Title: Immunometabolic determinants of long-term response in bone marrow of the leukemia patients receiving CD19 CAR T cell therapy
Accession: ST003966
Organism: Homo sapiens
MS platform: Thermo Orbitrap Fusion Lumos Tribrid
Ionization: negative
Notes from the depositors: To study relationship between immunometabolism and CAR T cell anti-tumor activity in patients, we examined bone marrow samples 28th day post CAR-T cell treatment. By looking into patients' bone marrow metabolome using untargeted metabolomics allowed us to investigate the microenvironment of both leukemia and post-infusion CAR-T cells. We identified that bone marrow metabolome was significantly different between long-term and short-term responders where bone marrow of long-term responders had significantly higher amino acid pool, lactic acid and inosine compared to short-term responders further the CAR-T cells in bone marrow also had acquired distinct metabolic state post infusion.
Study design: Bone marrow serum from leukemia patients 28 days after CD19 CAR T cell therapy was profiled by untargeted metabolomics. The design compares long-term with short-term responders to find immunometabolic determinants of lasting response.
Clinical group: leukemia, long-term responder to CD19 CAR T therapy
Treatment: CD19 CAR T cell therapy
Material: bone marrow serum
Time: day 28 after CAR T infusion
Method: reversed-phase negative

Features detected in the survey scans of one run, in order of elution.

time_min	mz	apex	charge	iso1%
7.83	572.290	3.9e5	-	-
7.84	429.177	3.8e5	-	-
7.84	509.164	3.5e5	-	-
7.84	622.324	3.0e5	-	-
7.84	469.172	2.8e5	-	-
7.84	463.159	2.2e5	-	-
7.87	228.160	1.0e6	-	-
7.87	457.172	7.7e5	1	25
7.87	223.098	5.6e5	-	-
7.87	514.284	2.6e5	-	-
7.87	776.279	2.5e5	-	-
7.88	723.256	1.5e6	-	-
7.88	714.309	8.8e5	1	41
7.88	708.292	6.9e5	-	-
7.88	686.267	6.4e5	1	55
7.88	791.243	3.1e5	-	-
7.88	746.247	2.3e5	-	-
7.89	585.129	3.7e5	-	-
7.90	577.100	3.7e5	-	-
7.91	279.124	8.3e5	1	16
7.91	297.125	4.0e5	-	-
7.91	201.023	3.2e5	-	-
7.91	648.212	2.1e5	2	42
7.91	660.343	2.0e5	-	-
7.92	672.307	6.5e5	1	35
7.93	259.010	1.2e6	2	25
7.93	199.007	8.9e5	-	-
7.93	566.241	6.9e5	1	29
7.93	469.991	3.3e5	-	-
7.93	368.052	2.9e5	-	-
7.93	350.042	2.6e5	-	-
7.94	668.288	6.6e5	1	39
7.94	463.159	4.3e5	-	-
7.94	387.024	2.3e5	-	-
7.95	622.324	6.6e5	1	34
7.95	259.155	2.4e5	-	-
7.96	415.198	6.7e5	-	-
7.96	519.079	3.6e5	-	-
7.96	200.129	2.6e5	-	-
7.96	565.302	2.2e5	-	-
7.97	301.106	1.5e6	1	18
7.97	455.127	1.4e6	-	-
7.97	464.301	1.4e6	1	27
7.97	605.295	1.1e6	1	30
7.97	964.231	1.0e6	1	79
7.97	1039.476	9.2e5	1	50
7.97	544.044	8.7e5	1	46
7.97	545.079	8.5e5	1	32
7.97	499.120	6.5e5	1	25
7.97	511.076	5.6e5	1	34
7.97	211.098	5.1e5	-	-
7.97	956.286	4.0e5	-	-
7.97	967.240	3.9e5	-	-
7.97	949.267	3.5e5	-	-
7.97	151.040	3.5e5	-	-
7.97	986.213	3.3e5	1	77
7.97	683.237	3.3e5	-	-
7.97	955.235	3.2e5	1	44
7.97	540.112	3.0e5	-	-
7.97	977.265	2.8e5	-	-
7.97	607.096	2.8e5	-	-
7.97	550.078	2.5e5	-	-
7.97	261.153	2.5e5	-	-
7.97	950.488	2.5e5	1	52
7.97	510.077	2.3e5	-	-
7.97	504.074	2.3e5	-	-
7.97	475.071	2.2e5	-	-
7.97	553.087	2.2e5	-	-
7.97	604.056	2.1e5	-	-
7.98	971.249	2.7e5	-	-
7.98	345.038	2.4e5	-	-
7.98	445.190	2.3e5	-	-
7.99	259.001	1.4e6	-	-
7.99	1284.425	6.4e5	1	61
7.99	231.006	4.8e5	-	-
7.99	576.055	4.7e5	-	-
7.99	661.134	2.9e5	-	-
8.00	228.991	1.1e6	-	-
8.00	539.108	1.1e6	-	-
8.00	955.283	7.9e5	-	-
8.00	176.998	5.4e5	-	-
8.00	208.984	4.7e5	-	-
8.00	557.083	4.7e5	-	-
8.00	253.108	4.3e5	-	-
8.00	345.101	3.7e5	-	-
8.00	535.097	3.3e5	-	-
8.00	541.010	2.5e5	-	-
8.01	253.135	1.1e6	-	-
8.01	471.151	1.0e6	1	30
8.01	266.018	8.9e5	2	31
8.01	543.116	7.2e5	1	20
8.01	577.062	6.8e5	1	34
8.01	517.083	4.9e5	1	31
8.01	297.125	4.5e5	-	-
8.01	493.112	4.0e5	-	-
8.01	113.789	3.0e5	-	-
8.01	613.113	2.9e5	-	-
8.01	437.146	2.9e5	-	-
8.01	976.504	2.8e5	1	42
8.02	313.120	8.1e5	-	-
8.02	152.997	4.9e5	-	-
8.02	260.063	2.3e5	-	-
8.03	387.185	5.8e5	-	-
8.03	417.192	2.1e5	-	-
8.03	697.307	2.0e5	-	-
8.04	577.150	2.7e5	-	-
8.05	215.129	1.3e6	-	-
8.05	288.071	1.2e6	2	30
8.05	553.229	4.8e5	-	-
8.05	514.285	3.6e5	-	-
8.05	462.286	2.0e5	-	-
8.06	757.273	3.2e5	-	-
8.06	567.318	2.9e5	-	-
8.07	419.208	4.2e5	-	-
8.08	515.286	1.1e6	1	32
8.09	775.680	9.2e5	-	-
8.09	336.657	7.9e5	2	39
8.10	366.073	8.6e5	-	-
8.10	706.253	5.6e5	-	-
8.10	696.303	5.2e5	-	-
8.10	481.208	4.5e5	1	31
8.10	523.078	2.9e5	-	-
8.10	1296.389	2.8e5	1	72
8.10	785.397	2.2e5	-	-
8.11	690.317	1.1e6	1	42
8.11	606.831	9.2e5	-	-
8.11	302.661	5.5e5	-	-
8.11	705.246	3.3e5	-	-
8.12	223.098	4.1e5	-	-
8.12	523.219	3.8e5	-	-
8.12	487.237	3.6e5	1	31
8.12	623.344	2.3e5	-	-
8.13	313.120	8.2e5	-	-
8.13	427.198	3.6e5	-	-
8.13	528.294	2.6e5	-	-
8.13	417.213	2.5e5	-	-
8.13	159.103	2.2e5	-	-
8.13	335.649	2.0e5	-	-
8.14	640.335	7.6e5	1	29
8.14	553.277	4.3e5	-	-
8.15	448.307	4.6e5	-	-
8.15	625.360	3.0e5	-	-
8.15	1284.424	4.2e5	1	54
8.17	610.360	6.4e5	-	-
8.18	384.197	3.1e5	-	-
8.18	495.260	2.7e5	-	-
8.18	455.248	2.2e5	-	-
8.19	597.272	1.2e6	-	-
8.19	485.101	8.6e5	-	-
8.19	769.402	6.0e5	1	45
8.20	495.224	2.1e5	-	-
8.21	225.150	6.3e5	-	-
8.21	620.345	3.7e5	-	-
8.21	227.129	2.5e5	-	-
8.22	383.154	5.5e5	-	-
8.22	523.076	3.4e5	-	-
8.22	647.275	2.1e5	-	-
8.23	483.119	1.0e6	-	-
8.23	589.300	1.0e6	1	32
8.23	874.510	9.7e5	1	42
8.23	461.094	9.4e5	-	-
8.23	467.154	9.2e5	-	-
8.23	489.136	8.7e5	1	26
8.23	411.120	8.0e5	-	-
8.23	436.084	7.8e5	-	-
8.23	389.137	7.6e5	-	-
8.23	797.298	7.4e5	-	-
8.23	848.494	6.8e5	1	55
8.23	493.079	5.8e5	-	-
8.23	645.176	5.1e5	-	-
8.23	494.088	4.9e5	-	-
8.23	335.150	4.8e5	-	-
8.23	627.185	4.7e5	-	-
8.23	595.179	3.8e5	-	-
8.23	548.066	3.7e5	-	-
8.23	478.026	3.6e5	-	-
8.23	488.054	3.2e5	-	-
8.23	667.243	3.1e5	-	-
8.23	457.082	3.1e5	-	-
8.23	566.071	3.0e5	-	-
8.23	113.024	2.9e5	-	-
8.23	438.139	2.7e5	-	-
8.23	551.107	2.3e5	-	-
8.23	413.117	2.3e5	-	-
8.23	480.023	2.3e5	-	-
8.24	696.304	1.0e6	1	28
8.24	178.297	5.4e5	-	-
8.24	724.264	4.6e5	-	-
8.24	723.258	2.2e5	-	-
8.25	329.234	1.1e6	-	-
8.25	313.120	8.1e5	-	-
8.26	307.119	1.3e6	-	-
8.26	809.433	1.2e6	1	46
8.26	159.103	7.2e5	-	-
8.26	245.049	3.3e5	-	-
8.26	566.240	2.1e5	-	-
8.27	145.008	2.2e5	-	-
8.28	518.228	1.4e6	2	55
8.28	565.302	6.2e5	1	23
8.28	261.016	3.0e5	-	-
